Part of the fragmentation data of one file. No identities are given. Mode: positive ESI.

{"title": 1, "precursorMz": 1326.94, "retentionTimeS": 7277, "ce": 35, "productMz": [495.41, 743.51, 917.08, 1059.94, 1090.40, 1095.36, 1108.97, 1114.82, 1124.40, 1159.94, 1211.36, 1246.11, 1308.34, 1309.39], "height": [153, 133, 166, 243, 130, 285, 154, 515, 358, 302, 177, 126, 999, 262]}

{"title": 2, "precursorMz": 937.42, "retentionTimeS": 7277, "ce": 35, "productMz": [607.16, 714.95, 748.25, 766.74, 780.31, 803.58, 847.49, 865.97, 897.04, 919.49, 920.30, 921.70, 923.12, 923.86], "height": [71, 122, 68, 123, 178, 77, 67, 92, 141, 999, 66, 305, 281, 77]}

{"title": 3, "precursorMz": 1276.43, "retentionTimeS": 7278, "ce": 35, "productMz": [470.07, 958.59, 980.39, 981.93, 988.44, 1072.52, 1161.30, 1186.83, 1215.88, 1216.73, 1258.40, 1259.78], "height": [156, 997, 999, 586, 140, 404, 350, 818, 322, 77, 299, 553]}

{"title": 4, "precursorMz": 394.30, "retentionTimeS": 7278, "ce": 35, "productMz": [275.95, 281.16, 304.04, 334.12, 335.06, 337.12, 338.01, 339.06, 350.16, 352.97, 370.82, 376.17, 385.04, 393.94], "height": [118, 117, 134, 286, 146, 437, 999, 137, 124, 292, 199, 326, 96, 117]}

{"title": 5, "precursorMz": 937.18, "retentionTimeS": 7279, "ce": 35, "productMz": [496.63, 683.79, 685.57, 732.17, 801.35, 808.37, 821.12, 858.75, 867.97, 870.53, 918.48, 919.57, 921.15, 923.39], "height": [277, 208, 279, 188, 207, 209, 230, 503, 350, 493, 885, 510, 999, 314]}

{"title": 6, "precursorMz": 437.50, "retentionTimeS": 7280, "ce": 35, "productMz": [303.16, 323.09, 395.27, 413.97, 419.24], "height": [999, 40, 49, 55, 102]}

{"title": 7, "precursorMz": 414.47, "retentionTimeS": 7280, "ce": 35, "productMz": [301.19, 326.51, 327.19, 341.17, 344.90, 357.98, 369.10, 370.67, 373.07, 387.23, 390.70, 396.14, 397.25, 399.13], "height": [130, 320, 241, 133, 880, 167, 186, 267, 159, 163, 225, 556, 999, 159]}

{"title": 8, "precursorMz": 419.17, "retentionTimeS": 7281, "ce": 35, "productMz": [127.06, 149.05, 237.21, 238.21, 271.15, 274.34, 274.96, 293.17, 347.18, 352.16, 375.03, 378.13, 395.71, 401.15], "height": [138, 266, 999, 501, 137, 147, 319, 379, 157, 156, 163, 258, 276, 842]}

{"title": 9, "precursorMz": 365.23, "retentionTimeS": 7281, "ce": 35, "productMz": [212.97, 235.21, 293.94, 304.33, 305.12, 306.39, 307.19, 308.89, 320.67, 322.79, 323.87, 336.90, 347.11, 364.95], "height": [324, 170, 187, 157, 262, 180, 159, 247, 431, 156, 355, 228, 999, 624]}

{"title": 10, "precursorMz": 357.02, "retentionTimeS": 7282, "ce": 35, "productMz": [268.87, 284.31, 284.92, 286.25, 286.94, 296.24, 313.22, 329.19, 333.75, 338.08, 339.23, 347.64, 354.35, 356.89], "height": [493, 228, 396, 396, 999, 319, 223, 201, 273, 458, 575, 363, 214, 799]}

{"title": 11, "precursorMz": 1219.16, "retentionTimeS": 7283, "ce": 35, "productMz": [460.03, 719.06, 764.71, 819.04, 1101.81, 1106.63, 1109.55, 1129.54, 1140.79, 1153.51, 1200.95, 1202.03], "height": [59, 100, 73, 458, 69, 149, 123, 154, 50, 999, 223, 360]}

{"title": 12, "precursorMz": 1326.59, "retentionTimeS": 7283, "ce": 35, "productMz": [526.78, 761.53, 957.64, 962.84, 1073.78, 1082.92, 1130.12, 1133.02, 1171.31, 1211.73, 1243.04, 1308.37, 1310.35, 1311.31], "height": [283, 471, 370, 404, 214, 217, 234, 215, 250, 783, 344, 351, 999, 246]}
